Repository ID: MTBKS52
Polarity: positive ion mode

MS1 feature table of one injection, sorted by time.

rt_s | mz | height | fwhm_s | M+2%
520 | 184.982 | 1.8e1 | 4 | -
520 | 184.987 | 1.4e1 | 7 | -
521 | 265.098 | 4.4e1 | 3 | -
522 | 130.018 | 1.5e1 | 4 | -
522 | 111.990 | 2.4e1 | 8 | -
523 | 449.253 | 1.9e1 | 4 | -
526 | 274.267 | 3.2e1 | 3 | -
527 | 111.523 | 1.5e1 | 17 | -
528 | 141.964 | 4.9e1 | 11 | -
528 | 143.963 | 1.4e1 | 9 | -
528 | 113.969 | 6.2e1 | 9 | -
528 | 110.022 | 2.7e1 | 14 | -
529 | 186.960 | 4.3e1 | 7 | -
529 | 158.005 | 3.3e1 | 12 | -
529 | 159.966 | 1.7e1 | 6 | -
529 | 130.015 | 1.7e1 | 3 | -
531 | 130.970 | 5.7e1 | 60 | -
531 | 112.965 | 2.0e1 | 4 | -
532 | 467.249 | 2.6e1 | 7 | -
532 | 102.017 | 1.6e1 | 15 | -
533 | 293.193 | 1.4e1 | 5 | -
533 | 113.969 | 5.7e1 | 101 | -
533 | 141.959 | 3.6e1 | 4 | -
534 | 333.193 | 3.0e1 | 4 | -
534 | 111.987 | 1.8e1 | 6 | -
534 | 276.194 | 2.0e1 | 4 | -
535 | 141.965 | 4.4e1 | 7 | -
540 | 111.525 | 1.7e1 | 4 | -
540 | 279.222 | 3.9e1 | 3 | -
541 | 110.024 | 2.5e1 | 18 | -
542 | 130.012 | 2.2e1 | 11 | -
543 | 186.960 | 3.6e1 | 5 | -
544 | 154.993 | 2.0e1 | 5 | -
546 | 426.122 | 2.4e1 | 5 | -
546 | 425.112 | 8.9e1 | 4 | -
546 | 369.150 | 8.4e1 | 4 | -
546 | 490.197 | 5.4e1 | 3 | -
546 | 129.056 | 2.5e1 | 3 | -
546 | 119.055 | 1.8e1 | 5 | -
546 | 122.075 | 1.7e1 | 4 | -
546 | 102.096 | 1.5e1 | 6 | -
547 | 281.092 | 8.4e1 | 5 | -
547 | 826.208 | 6.6e1 | 5 | -
547 | 471.221 | 2.7e1 | 5 | -
547 | 106.075 | 2.7e1 | 4 | -
547 | 147.069 | 3.6e1 | 4 | -
547 | 119.052 | 1.7e1 | 4 | -
548 | 139.991 | 2.3e1 | 4 | -
548 | 127.043 | 2.1e1 | 6 | -
549 | 115.970 | 2.3e1 | 24 | -
550 | 449.242 | 2.0e1 | 6 | -
550 | 154.989 | 1.5e1 | 3 | -
551 | 158.002 | 2.7e1 | 8 | -
552 | 169.978 | 1.5e1 | 5 | -
553 | 141.962 | 3.6e1 | 6 | -
553 | 111.525 | 1.4e1 | 9 | -
555 | 277.173 | 3.6e1 | 5 | -
555 | 158.006 | 3.0e1 | 6 | -
556 | 130.008 | 1.9e1 | 5 | -
556 | 102.018 | 1.4e1 | 4 | -
556 | 139.988 | 2.8e1 | 7 | -
557 | 159.965 | 1.6e1 | 12 | -
558 | 467.248 | 1.4e1 | 5 | -
559 | 111.987 | 2.0e1 | 15 | -
559 | 130.007 | 1.7e1 | 3 | -
560 | 186.957 | 4.4e1 | 11 | -
562 | 387.160 | 2.0e1 | 4 | -
563 | 112.021 | 4.6e1 | 17 | -
563 | 130.011 | 2.2e1 | 7 | -
564 | 288.281 | 3.1e1 | 7 | -
564 | 110.023 | 2.9e1 | 26 | -
564 | 228.264 | 2.4e1 | 4 | -
566 | 143.963 | 1.5e1 | 12 | -
567 | 111.988 | 1.5e1 | 8 | -
567 | 169.983 | 2.0e1 | 4 | -
568 | 100.513 | 2.2e1 | 61 | -
570 | 186.956 | 3.7e1 | 10 | -
571 | 158.006 | 3.6e1 | 8 | -
572 | 110.020 | 1.6e1 | 4 | -
572 | 182.984 | 1.4e1 | 6 | -
574 | 130.008 | 1.8e1 | 5 | -
575 | 139.989 | 2.4e1 | 5 | -
576 | 154.987 | 2.6e1 | 3 | -
576 | 184.987 | 1.8e1 | 7 | -
577 | 143.959 | 1.7e1 | 7 | -
577 | 186.955 | 3.3e1 | 4 | -
578 | 111.525 | 2.1e1 | 10 | -
579 | 115.968 | 2.1e1 | 13 | -
579 | 130.013 | 1.7e1 | 9 | -
580 | 139.988 | 2.1e1 | 5 | -
582 | 111.986 | 1.6e1 | 4 | -
583 | 141.964 | 4.8e1 | 32 | -
584 | 1179.540 | 5.5e1 | 5 | -
584 | 943.226 | 1.6e1 | 6 | -
585 | 953.023 | 2.9e1 | 4 | -
585 | 1180.293 | 2.5e1 | 3 | -
585 | 1192.027 | 1.6e1 | 6 | -
585 | 112.966 | 1.4e1 | 6 | -
586 | 1179.794 | 4.4e1 | 9 | -
586 | 1191.293 | 4.0e1 | 8 | -
586 | 944.429 | 2.4e1 | 5 | -
586 | 1178.781 | 1.8e1 | 4 | -
586 | 1179.522 | 6.1e1 | 6 | -
586 | 953.219 | 4.9e1 | 8 | -
586 | 953.612 | 3.1e1 | 3 | -
586 | 139.989 | 2.8e1 | 9 | -
587 | 1179.275 | 7.2e1 | 7 | -
587 | 1191.270 | 3.9e1 | 5 | -
587 | 943.616 | 3.7e1 | 9 | -
587 | 944.235 | 2.8e1 | 4 | -
587 | 943.209 | 2.0e1 | 3 | -
587 | 184.983 | 1.8e1 | 6 | -
587 | 944.607 | 1.8e1 | 5 | -
587 | 128.958 | 4.0e1 | 5 | -
587 | 1191.792 | 3.1e1 | 6 | -
587 | 111.989 | 1.6e1 | 4 | -
588 | 1179.025 | 3.6e1 | 10 | -
588 | 1183.296 | 1.9e1 | 5 | -
592 | 183.078 | 6.0e1 | 6 | -
592 | 128.954 | 3.6e1 | 17 | -
592 | 154.986 | 2.2e1 | 4 | -
594 | 186.955 | 4.3e1 | 12 | -
594 | 141.962 | 4.3e1 | 7 | -
596 | 186.961 | 4.2e1 | 4 | -
597 | 111.522 | 1.9e1 | 12 | -
597 | 102.016 | 1.5e1 | 6 | -
599 | 115.967 | 2.5e1 | 7 | -
599 | 111.988 | 1.8e1 | 6 | -
601 | 130.971 | 4.5e1 | 22 | -
601 | 130.011 | 2.0e1 | 25 | -
603 | 186.958 | 3.7e1 | 5 | -
603 | 115.973 | 2.0e1 | 3 | -
603 | 100.512 | 1.8e1 | 4 | -
603 | 111.525 | 1.7e1 | 5 | -
604 | 446.231 | 6.0e1 | 5 | -
604 | 461.248 | 3.7e1 | 4 | -
604 | 437.166 | 2.9e1 | 4 | -
604 | 158.004 | 2.7e1 | 16 | -
604 | 184.982 | 2.5e1 | 18 | -
604 | 447.240 | 2.4e1 | 4 | -
606 | 128.958 | 4.5e1 | 7 | -
608 | 186.958 | 4.3e1 | 10 | -
609 | 338.223 | 3.2e1 | 5 | -
609 | 139.991 | 2.9e1 | 7 | -
610 | 346.282 | 6.9e1 | 9 | -
610 | 100.511 | 2.5e1 | 4 | -
610 | 111.522 | 1.6e1 | 4 | -
610 | 360.293 | 5.6e1 | 6 | -
612 | 361.304 | 1.8e1 | 5 | -
612 | 271.046 | 1.7e1 | 3 | -
613 | 110.022 | 3.2e1 | 48 | -
613 | 487.210 | 2.4e1 | 4 | -
614 | 140.997 | 1.4e1 | 3 | -
615 | 360.298 | 5.1e1 | 4 | -
615 | 141.963 | 4.1e1 | 3 | -
615 | 1032.446 | 3.9e1 | 7 | -
615 | 1033.426 | 1.4e1 | 3 | -
616 | 346.277 | 6.7e1 | 4 | -
616 | 135.119 | 3.8e1 | 5 | -
616 | 139.992 | 2.1e1 | 7 | -
617 | 191.176 | 2.2e1 | 4 | -
617 | 141.967 | 3.8e1 | 4 | -
617 | 615.267 | 2.0e1 | 5 | -
618 | 366.121 | 4.6e1 | 4 | -
618 | 366.630 | 2.0e1 | 5 | -
618 | 695.345 | 8.0e1 | 5 | -
618 | 368.129 | 5.4e1 | 6 | -
618 | 262.211 | 2.0e1 | 5 | -
618 | 516.271 | 1.6e1 | 3 | -
618 | 673.261 | 1.4e1 | 5 | -
619 | 261.214 | 7.7e1 | 5 | -
619 | 731.246 | 7.3e1 | 7 | -
619 | 705.281 | 4.7e1 | 5 | -
619 | 704.281 | 3.9e1 | 5 | -
619 | 733.245 | 3.0e1 | 7 | -
619 | 406.160 | 1.8e1 | 4 | -
620 | 368.125 | 4.8e1 | 4 | -
620 | 515.297 | 3.1e1 | 4 | -
620 | 336.242 | 2.3e1 | 4 | -
621 | 695.358 | 5.5e1 | 3 | -
622 | 100.513 | 2.3e1 | 26 | -
623 | 382.233 | 2.1e1 | 5 | -
623 | 143.961 | 1.6e1 | 7 | -
623 | 341.252 | 1.4e1 | 3 | -
624 | 381.244 | 7.0e1 | 7 | -
624 | 404.322 | 3.8e1 | 4 | -
624 | 182.972 | 2.7e1 | 4 | -
624 | 337.216 | 2.1e1 | 4 | -
625 | 184.987 | 2.0e1 | 5 | -
625 | 158.962 | 8.8e1 | 28 | -
625 | 158.005 | 3.4e1 | 12 | -
627 | 412.185 | 2.0e1 | 3 | -
627 | 115.969 | 2.0e1 | 22 | -
628 | 181.123 | 2.3e1 | 5 | -
628 | 277.211 | 1.6e1 | 6 | -
628 | 540.266 | 3.5e1 | 6 | -
629 | 521.238 | 6.7e1 | 5 | -
629 | 139.993 | 2.9e1 | 6 | -
629 | 143.961 | 1.9e1 | 8 | -
629 | 140.997 | 1.7e1 | 10 | -
630 | 111.523 | 2.0e1 | 13 | -
630 | 184.978 | 1.9e1 | 4 | -
631 | 337.231 | 2.2e1 | 8 | -
631 | 186.956 | 2.7e1 | 4 | -
633 | 269.163 | 1.9e1 | 2 | -
633 | 279.224 | 1.4e1 | 4 | -
634 | 368.124 | 7.1e1 | 4 | -
634 | 722.385 | 4.4e1 | 3 | -
634 | 569.204 | 4.1e1 | 5 | -
634 | 358.143 | 2.1e1 | 6 | -
635 | 708.359 | 8.6e1 | 6 | -
635 | 368.129 | 7.7e1 | 7 | -
635 | 1042.434 | 4.1e1 | 3 | -
635 | 716.271 | 3.1e1 | 6 | -
635 | 781.230 | 1.4e1 | 5 | -
635 | 704.783 | 8.7e1 | 6 | -
635 | 707.276 | 6.7e1 | 3 | -
635 | 633.234 | 5.2e1 | 5 | -
635 | 336.248 | 5.0e1 | 6 | -
635 | 309.190 | 3.9e1 | 5 | -
635 | 728.232 | 2.5e1 | 4 | -
635 | 229.137 | 1.7e1 | 4 | -
635 | 627.199 | 1.7e1 | 4 | -
636 | 1043.430 | 7.2e1 | 5 | -
636 | 673.258 | 5.8e1 | 7 | -
636 | 1353.631 | 4.4e1 | 4 | -
636 | 1370.651 | 3.9e1 | 7 | -
636 | 1406.531 | 3.9e1 | 5 | -
636 | 286.113 | 3.2e1 | 6 | -
636 | 141.965 | 2.9e1 | 3 | -
636 | 732.739 | 2.3e1 | 5 | -
636 | 1409.544 | 2.1e1 | 3 | -
636 | 243.204 | 6.6e1 | 6 | -
636 | 293.203 | 5.7e1 | 5 | -
636 | 595.246 | 5.6e1 | 5 | -
636 | 593.200 | 4.3e1 | 5 | -
636 | 571.207 | 3.0e1 | 7 | -
636 | 285.109 | 2.4e1 | 5 | -
636 | 568.203 | 2.2e1 | 3 | -
637 | 366.129 | 5.3e1 | 7 | -
637 | 571.197 | 3.2e1 | 7 | -
637 | 779.241 | 2.0e1 | 4 | -
637 | 664.214 | 1.6e1 | 3 | -
637 | 734.237 | 2.5e1 | 6 | -
638 | 468.280 | 5.6e1 | 6 | -
638 | 111.524 | 1.7e1 | 5 | -
638 | 184.985 | 2.1e1 | 6 | -
639 | 1152.543 | 8.0e1 | 4 | -
639 | 110.023 | 2.5e1 | 14 | -
639 | 469.112 | 2.4e1 | 4 | -
639 | 304.280 | 1.7e1 | 4 | -
640 | 458.240 | 4.5e1 | 7 | -
641 | 128.957 | 3.3e1 | 3 | -
641 | 186.958 | 3.1e1 | 4 | -
642 | 576.183 | 1.6e1 | 3 | -
643 | 617.197 | 4.0e1 | 6 | -
643 | 1035.551 | 2.9e1 | 4 | -
643 | 143.960 | 2.1e1 | 7 | -
643 | 521.017 | 1.9e1 | 3 | -
643 | 545.239 | 2.2e1 | 5 | -
644 | 410.169 | 1.7e1 | 6 | -
644 | 412.189 | 5.1e1 | 7 | -
644 | 546.238 | 2.5e1 | 4 | -
644 | 111.521 | 2.0e1 | 7 | -
644 | 104.111 | 1.9e1 | 6 | -
645 | 452.216 | 7.5e1 | 6 | -
645 | 618.204 | 1.6e1 | 6 | -
646 | 286.610 | 3.2e1 | 4 | -
647 | 130.969 | 3.2e1 | 6 | -
647 | 130.010 | 1.6e1 | 9 | -
648 | 521.240 | 8.2e1 | 4 | -
648 | 154.990 | 1.9e1 | 7 | -
649 | 112.020 | 6.5e1 | 96 | -
649 | 330.283 | 2.1e1 | 5 | -
650 | 158.962 | 7.3e1 | 10 | -
650 | 141.967 | 4.5e1 | 9 | -
650 | 111.524 | 2.2e1 | 8 | -
650 | 158.007 | 2.4e1 | 13 | -
650 | 839.434 | 1.7e1 | 4 | -
651 | 506.303 | 1.5e1 | 3 | -
651 | 117.961 | 1.5e1 | 7 | -
652 | 115.970 | 2.5e1 | 6 | -
652 | 139.991 | 2.8e1 | 9 | -
652 | 184.979 | 2.4e1 | 4 | -
653 | 128.955 | 3.1e1 | 12 | -
653 | 1046.437 | 1.4e1 | 4 | -
653 | 113.968 | 4.6e1 | 47 | -
655 | 130.971 | 2.9e1 | 30 | -
657 | 143.963 | 2.5e1 | 14 | -
657 | 452.246 | 1.7e1 | 5 | -
657 | 348.121 | 3.4e1 | 8 | -
658 | 351.132 | 4.1e1 | 6 | -
658 | 186.963 | 2.6e1 | 3 | -
658 | 553.403 | 2.5e1 | 3 | -
659 | 618.249 | 1.6e1 | 4 | -
659 | 317.198 | 2.3e1 | 6 | -
659 | 1016.440 | 2.2e1 | 4 | -
659 | 559.228 | 2.1e1 | 2 | -
659 | 353.123 | 2.1e1 | 3 | -
660 | 184.981 | 2.2e1 | 3 | -
661 | 111.522 | 1.9e1 | 9 | -
661 | 112.523 | 1.5e1 | 5 | -
661 | 130.013 | 1.4e1 | 10 | -
662 | 494.300 | 4.7e1 | 8 | -
662 | 154.982 | 2.0e1 | 3 | -
662 | 128.952 | 2.9e1 | 4 | -
663 | 139.989 | 3.9e1 | 9 | -
663 | 430.867 | 2.2e1 | 6 | -
663 | 775.375 | 1.6e1 | 6 | -
665 | 701.323 | 2.2e1 | 7 | -
666 | 158.961 | 6.8e1 | 5 | -
666 | 140.996 | 2.1e1 | 8 | -
666 | 115.968 | 1.5e1 | 3 | -
667 | 469.210 | 5.3e1 | 8 | -
667 | 1009.415 | 3.2e1 | 6 | -
667 | 561.132 | 2.9e1 | 5 | 59
667 | 158.005 | 2.7e1 | 18 | -
667 | 482.292 | 1.5e1 | 6 | -
668 | 558.137 | 3.9e1 | 4 | -
668 | 488.223 | 2.7e1 | 6 | -
668 | 259.195 | 1.6e1 | 6 | -
668 | 300.968 | 1.5e1 | 5 | -
668 | 1309.262 | 1.4e1 | 5 | -
668 | 184.983 | 3.1e1 | 7 | -
669 | 154.997 | 1.8e1 | 4 | -
669 | 470.210 | 1.5e1 | 4 | -
670 | 982.471 | 2.8e1 | 4 | -
670 | 141.966 | 4.5e1 | 4 | -
671 | 337.261 | 7.6e1 | 4 | -
671 | 291.187 | 6.6e1 | 4 | -
671 | 139.991 | 3.0e1 | 4 | -
671 | 130.972 | 2.6e1 | 17 | -
671 | 338.260 | 1.8e1 | 4 | -
672 | 839.443 | 1.8e1 | 5 | -
673 | 1018.695 | 2.0e1 | 3 | -
673 | 337.256 | 7.8e1 | 4 | -
673 | 184.985 | 2.9e1 | 11 | -
673 | 997.534 | 1.8e1 | 5 | -
674 | 143.961 | 2.3e1 | 4 | -
674 | 1352.947 | 3.0e1 | 7 | -
674 | 292.186 | 1.8e1 | 6 | -
674 | 287.616 | 1.7e1 | 5 | -
675 | 542.291 | 8.9e1 | 3 | -
675 | 480.269 | 5.5e1 | 7 | -
675 | 113.018 | 1.7e1 | 12 | -
675 | 240.097 | 2.8e1 | 3 | -
675 | 1014.218 | 1.8e1 | 6 | -
676 | 1352.285 | 2.9e1 | 6 | -
676 | 452.219 | 6.1e1 | 5 | -
676 | 186.959 | 3.5e1 | 9 | -
676 | 154.986 | 1.7e1 | 4 | -
676 | 1018.710 | 1.7e1 | 3 | -
677 | 1014.456 | 2.4e1 | 4 | -
677 | 1120.486 | 1.5e1 | 5 | -
677 | 601.226 | 7.8e1 | 6 | -
677 | 596.271 | 5.5e1 | 7 | -
677 | 637.152 | 4.8e1 | 3 | -
677 | 1015.207 | 1.6e1 | 7 | -
677 | 1357.947 | 1.5e1 | 2 | -
678 | 632.152 | 5.5e1 | 7 | -
678 | 452.211 | 5.4e1 | 5 | -
678 | 636.148 | 3.3e1 | 4 | -
678 | 1352.622 | 2.6e1 | 9 | -
678 | 633.155 | 8.5e1 | 7 | -
679 | 546.317 | 4.3e1 | 4 | -
680 | 617.200 | 1.9e1 | 4 | -
680 | 1018.731 | 1.4e1 | 4 | -
680 | 139.991 | 3.2e1 | 8 | -
680 | 1036.509 | 1.6e1 | 4 | -
681 | 532.310 | 5.4e1 | 8 | -
681 | 184.982 | 2.2e1 | 7 | -
682 | 158.964 | 5.4e1 | 16 | -
682 | 355.264 | 4.8e1 | 7 | -
682 | 275.194 | 1.5e1 | 6 | -
682 | 337.258 | 7.0e1 | 9 | -
682 | 619.197 | 1.4e1 | 2 | -
683 | 532.320 | 5.5e1 | 11 | -
683 | 263.228 | 3.7e1 | 8 | -
683 | 141.963 | 2.8e1 | 6 | -
683 | 355.269 | 4.4e1 | 3 | -
683 | 696.367 | 3.9e1 | 5 | -
683 | 368.141 | 1.9e1 | 4 | -
683 | 1027.445 | 1.8e1 | 4 | -
683 | 775.372 | 1.7e1 | 4 | -
684 | 560.339 | 5.9e1 | 6 | -
684 | 158.005 | 2.4e1 | 9 | -
684 | 1052.530 | 3.3e1 | 3 | -
685 | 546.332 | 5.9e1 | 6 | -
685 | 482.291 | 7.7e1 | 8 | -
685 | 564.135 | 1.8e1 | 6 | -
686 | 558.135 | 7.1e1 | 7 | -
686 | 155.006 | 3.1e1 | 5 | -
686 | 461.140 | 1.9e1 | 3 | -
686 | 561.145 | 8.7e1 | 4 | -
686 | 562.134 | 2.6e1 | 3 | -
686 | 1005.463 | 2.5e1 | 2 | -
686 | 370.141 | 2.3e1 | 3 | -
687 | 956.490 | 7.9e1 | 7 | -
687 | 559.138 | 7.2e1 | 5 | -
687 | 471.118 | 5.4e1 | 7 | -
